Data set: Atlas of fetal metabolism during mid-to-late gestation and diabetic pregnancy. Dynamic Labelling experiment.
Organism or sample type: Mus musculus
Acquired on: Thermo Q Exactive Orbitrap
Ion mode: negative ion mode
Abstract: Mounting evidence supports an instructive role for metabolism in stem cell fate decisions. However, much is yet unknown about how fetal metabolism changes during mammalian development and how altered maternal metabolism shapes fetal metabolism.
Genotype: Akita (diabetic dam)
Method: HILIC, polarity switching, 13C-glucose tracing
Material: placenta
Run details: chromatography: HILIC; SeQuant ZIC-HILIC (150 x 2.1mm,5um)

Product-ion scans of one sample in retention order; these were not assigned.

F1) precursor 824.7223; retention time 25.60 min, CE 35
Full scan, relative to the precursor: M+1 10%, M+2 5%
70.887=107,
80.097=104,
371.651=162,
400.864=192,
425.176=152,
506.831=496,
612.794=1000,
718.753=277

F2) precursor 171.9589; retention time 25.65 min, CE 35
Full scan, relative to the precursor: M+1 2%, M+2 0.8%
59.936=141,
65.995=763,
132.998=177,
154.946=1000,
154.957=224

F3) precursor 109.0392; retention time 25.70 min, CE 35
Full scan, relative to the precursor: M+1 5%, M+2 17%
51.295=788,
52.089=843,
54.420=777,
55.069=784,
68.013=829,
83.048=1000,
90.565=812

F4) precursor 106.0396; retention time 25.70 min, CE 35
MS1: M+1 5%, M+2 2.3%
56.004=14,
63.933=15,
64.018=107,
65.013=152,
106.039=1000

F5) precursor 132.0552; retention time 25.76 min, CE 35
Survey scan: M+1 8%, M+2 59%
65.013=80,
80.963=89,
91.029=70,
91.102=50,
92.024=54,
106.040=74,
114.153=55,
115.919=1000,
116.919=113

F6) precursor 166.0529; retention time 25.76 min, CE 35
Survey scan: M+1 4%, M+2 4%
68.994=14,
79.956=382,
80.964=32,
166.053=1000

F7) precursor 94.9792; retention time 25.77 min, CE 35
76.969=1000,
94.979=680

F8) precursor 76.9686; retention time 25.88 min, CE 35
59.966=6,
76.969=1000

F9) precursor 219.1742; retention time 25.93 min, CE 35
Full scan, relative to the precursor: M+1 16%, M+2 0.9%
58.978=7,
219.174=1000

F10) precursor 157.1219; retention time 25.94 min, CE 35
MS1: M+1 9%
92.082=15,
97.064=19,
99.969=15,
111.987=18,
113.059=90,
130.040=23,
134.971=58,
157.122=1000

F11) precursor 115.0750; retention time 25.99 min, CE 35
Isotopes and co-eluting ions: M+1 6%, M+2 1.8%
59.984=62,
71.012=255,
71.049=146,
92.956=39,
99.924=95,
115.075=1000

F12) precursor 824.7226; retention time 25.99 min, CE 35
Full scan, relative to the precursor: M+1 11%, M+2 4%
186.069=124,
245.044=132,
506.829=439,
604.370=153,
612.794=1000,
669.725=147,
718.759=322

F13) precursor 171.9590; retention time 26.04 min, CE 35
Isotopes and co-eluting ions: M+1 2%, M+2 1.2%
65.995=934,
76.975=225,
154.946=1000

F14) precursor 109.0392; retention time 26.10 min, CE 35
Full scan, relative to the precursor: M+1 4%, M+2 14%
54.307=667,
57.021=538,
67.692=557,
70.734=577,
80.537=604,
83.049=1000,
91.174=721,
95.150=645,
100.924=626

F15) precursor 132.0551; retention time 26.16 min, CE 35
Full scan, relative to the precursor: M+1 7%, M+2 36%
65.013=153,
74.000=33,
91.029=85,
105.044=41,
106.040=126,
107.024=64,
115.919=1000,
116.919=49

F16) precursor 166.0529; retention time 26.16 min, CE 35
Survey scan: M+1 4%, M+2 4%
68.994=13,
79.956=363,
80.964=27,
166.053=1000

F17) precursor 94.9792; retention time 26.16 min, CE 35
76.969=1000,
94.979=706

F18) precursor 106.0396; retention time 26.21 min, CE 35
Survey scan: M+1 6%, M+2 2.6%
64.018=83,
65.013=137,
67.046=16,
80.900=18,
106.040=1000

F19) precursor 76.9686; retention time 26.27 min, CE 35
59.966=9,
76.969=1000

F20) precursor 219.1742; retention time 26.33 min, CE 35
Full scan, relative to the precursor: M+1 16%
157.817=6,
219.174=1000

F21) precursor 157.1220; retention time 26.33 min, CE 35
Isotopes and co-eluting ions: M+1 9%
70.962=14,
76.947=13,
84.998=14,
113.059=86,
116.033=15,
119.856=13,
121.842=13,
130.039=45,
134.971=37,
157.122=1000

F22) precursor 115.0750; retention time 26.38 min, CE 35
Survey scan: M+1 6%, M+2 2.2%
59.984=78,
71.012=201,
71.049=167,
90.981=40,
99.924=124,
115.075=1000

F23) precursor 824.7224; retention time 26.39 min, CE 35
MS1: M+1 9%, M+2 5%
68.090=117,
79.971=112,
121.054=114,
206.949=138,
400.866=207,
506.832=403,
612.794=1000,
641.856=145,
718.754=264,
729.386=150

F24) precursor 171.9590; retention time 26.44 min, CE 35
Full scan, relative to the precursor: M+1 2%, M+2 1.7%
53.035=137,
65.995=503,
83.920=141,
95.969=159,
126.971=152,
143.885=164,
154.946=1000,
154.957=166

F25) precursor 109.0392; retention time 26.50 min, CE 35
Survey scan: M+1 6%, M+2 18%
53.059=765,
58.927=780,
61.831=1000,
67.768=788,
70.023=815,
76.366=916,
87.701=856

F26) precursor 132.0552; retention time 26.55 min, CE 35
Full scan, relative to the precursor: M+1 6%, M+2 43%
54.030=27,
65.013=60,
68.994=52,
99.924=44,
106.040=86,
107.023=33,
115.919=1000,
116.919=110

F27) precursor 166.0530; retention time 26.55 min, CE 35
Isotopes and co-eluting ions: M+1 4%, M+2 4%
68.994=11,
79.956=380,
80.964=28,
166.053=1000

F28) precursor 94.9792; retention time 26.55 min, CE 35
76.969=1000,
94.979=754

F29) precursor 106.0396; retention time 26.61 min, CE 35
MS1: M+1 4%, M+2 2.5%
57.479=14,
63.126=12,
64.018=93,
65.013=140,
89.539=14,
106.040=1000

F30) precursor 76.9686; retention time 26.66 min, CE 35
59.966=8,
76.969=1000

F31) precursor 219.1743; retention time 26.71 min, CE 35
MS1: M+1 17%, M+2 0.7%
147.063=7,
219.174=1000

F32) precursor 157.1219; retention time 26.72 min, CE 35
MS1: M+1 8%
63.987=14,
65.013=18,
81.930=15,
87.007=14,
87.872=15,
113.059=95,
116.026=16,
130.039=40,
134.972=32,
157.122=1000

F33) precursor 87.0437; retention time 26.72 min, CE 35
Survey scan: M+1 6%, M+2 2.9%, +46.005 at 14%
51.679=29,
53.133=34,
53.725=31,
56.521=36,
87.044=1000

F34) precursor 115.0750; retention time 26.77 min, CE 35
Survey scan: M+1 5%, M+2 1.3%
59.984=42,
71.012=212,
71.049=176,
88.019=27,
91.876=30,
99.924=155,
115.075=1000

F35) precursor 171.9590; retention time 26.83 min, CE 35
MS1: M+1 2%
65.995=594,
79.970=123,
154.946=1000,
154.958=252

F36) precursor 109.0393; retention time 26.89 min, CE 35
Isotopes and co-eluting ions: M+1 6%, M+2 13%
52.192=700,
53.946=668,
61.650=966,
62.064=876,
62.404=717,
83.048=1000,
104.645=936

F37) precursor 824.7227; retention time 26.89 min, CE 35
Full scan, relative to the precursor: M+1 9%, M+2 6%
69.003=120,
74.961=125,
92.974=115,
117.073=130,
160.102=142,
310.137=143,
316.219=192,
375.325=137,
473.075=150,
506.828=560,
612.797=1000,
718.762=200

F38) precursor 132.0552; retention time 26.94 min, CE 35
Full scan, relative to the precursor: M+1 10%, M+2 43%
53.969=25,
65.013=61,
65.897=27,
68.994=30,
73.999=32,
79.877=31,
80.964=47,
81.975=32,
91.029=34,
99.924=29,
106.039=42,
107.023=32,
115.919=1000,
116.919=55,
121.061=29

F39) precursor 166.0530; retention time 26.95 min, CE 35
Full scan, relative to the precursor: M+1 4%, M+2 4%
68.994=11,
79.956=357,
80.964=31,
166.053=1000

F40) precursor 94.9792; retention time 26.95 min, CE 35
76.969=1000,
94.979=771

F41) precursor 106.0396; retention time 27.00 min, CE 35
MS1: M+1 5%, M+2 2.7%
51.067=14,
52.950=17,
64.018=59,
65.013=182,
103.965=19,
106.040=1000

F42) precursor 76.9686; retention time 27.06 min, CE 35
59.966=6,
76.969=1000

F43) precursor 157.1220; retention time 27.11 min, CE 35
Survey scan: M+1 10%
113.059=64,
113.095=19,
124.165=14,
134.972=36,
139.075=19,
141.949=15,
157.122=1000

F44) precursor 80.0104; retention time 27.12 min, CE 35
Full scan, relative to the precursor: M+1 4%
50.448=811,
50.822=930,
52.299=1000,
56.725=829,
60.415=874

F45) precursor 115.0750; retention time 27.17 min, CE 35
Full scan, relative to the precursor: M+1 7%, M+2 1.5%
56.994=44,
59.012=51,
59.984=67,
63.032=30,
71.012=199,
71.049=212,
99.924=191,
115.075=1000

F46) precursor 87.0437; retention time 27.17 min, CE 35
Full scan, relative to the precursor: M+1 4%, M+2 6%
55.421=33,
87.044=1000

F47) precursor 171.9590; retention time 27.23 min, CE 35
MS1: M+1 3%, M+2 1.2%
54.020=174,
65.995=916,
80.016=228,
122.083=233,
131.173=258,
154.946=1000,
154.957=289,
159.850=261

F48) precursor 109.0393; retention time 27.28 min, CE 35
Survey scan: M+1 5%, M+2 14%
51.254=670,
61.518=610,
68.013=1000,
92.390=676,
103.576=730

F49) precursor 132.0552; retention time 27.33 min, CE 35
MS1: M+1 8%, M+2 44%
50.059=21,
65.013=44,
92.958=29,
106.040=53,
115.919=1000,
116.919=46,
117.946=27

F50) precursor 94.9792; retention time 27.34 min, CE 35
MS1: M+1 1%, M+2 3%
76.969=1000,
94.979=791

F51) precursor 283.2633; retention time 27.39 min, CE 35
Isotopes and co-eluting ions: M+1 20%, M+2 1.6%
247.232=9,
283.263=1000

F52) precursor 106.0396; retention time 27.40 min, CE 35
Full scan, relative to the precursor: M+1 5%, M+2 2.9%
56.738=14,
58.103=13,
60.118=13,
61.357=15,
64.018=95,
64.491=14,
65.013=173,
106.040=1000

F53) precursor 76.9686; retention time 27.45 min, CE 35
59.966=8,
76.969=1000

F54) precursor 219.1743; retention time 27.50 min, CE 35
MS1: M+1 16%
64.097=6,
66.974=7,
87.881=7,
129.038=7,
178.857=8,
211.937=9,
219.174=1000

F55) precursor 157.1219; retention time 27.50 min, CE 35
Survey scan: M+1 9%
113.059=61,
113.096=23,
130.039=28,
134.972=29,
157.122=1000

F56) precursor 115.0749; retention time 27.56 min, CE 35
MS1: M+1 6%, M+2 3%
59.012=39,
71.012=205,
71.049=158,
82.935=37,
99.924=157,
112.006=35,
115.075=1000

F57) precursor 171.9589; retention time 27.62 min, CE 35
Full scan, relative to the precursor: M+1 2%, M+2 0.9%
65.995=697,
101.139=221,
154.946=1000

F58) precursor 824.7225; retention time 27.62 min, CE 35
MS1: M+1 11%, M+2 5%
66.920=133,
110.915=115,
149.894=119,
400.865=155,
506.829=364,
612.792=1000

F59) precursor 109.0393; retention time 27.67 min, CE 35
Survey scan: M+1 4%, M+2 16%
70.828=943,
76.153=1000,
83.519=901,
106.256=881

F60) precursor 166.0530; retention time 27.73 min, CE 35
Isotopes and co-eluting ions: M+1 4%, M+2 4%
68.994=10,
79.956=364,
80.964=30,
166.053=1000

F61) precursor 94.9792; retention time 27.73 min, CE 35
76.969=1000,
94.979=810

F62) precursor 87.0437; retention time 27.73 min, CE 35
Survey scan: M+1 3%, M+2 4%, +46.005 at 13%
52.972=27,
66.362=26,
70.373=28,
87.044=1000

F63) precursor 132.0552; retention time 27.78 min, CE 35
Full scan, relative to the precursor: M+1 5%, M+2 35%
65.013=53,
68.994=50,
75.909=27,
91.028=32,
106.040=70,
115.919=1000,
116.919=75
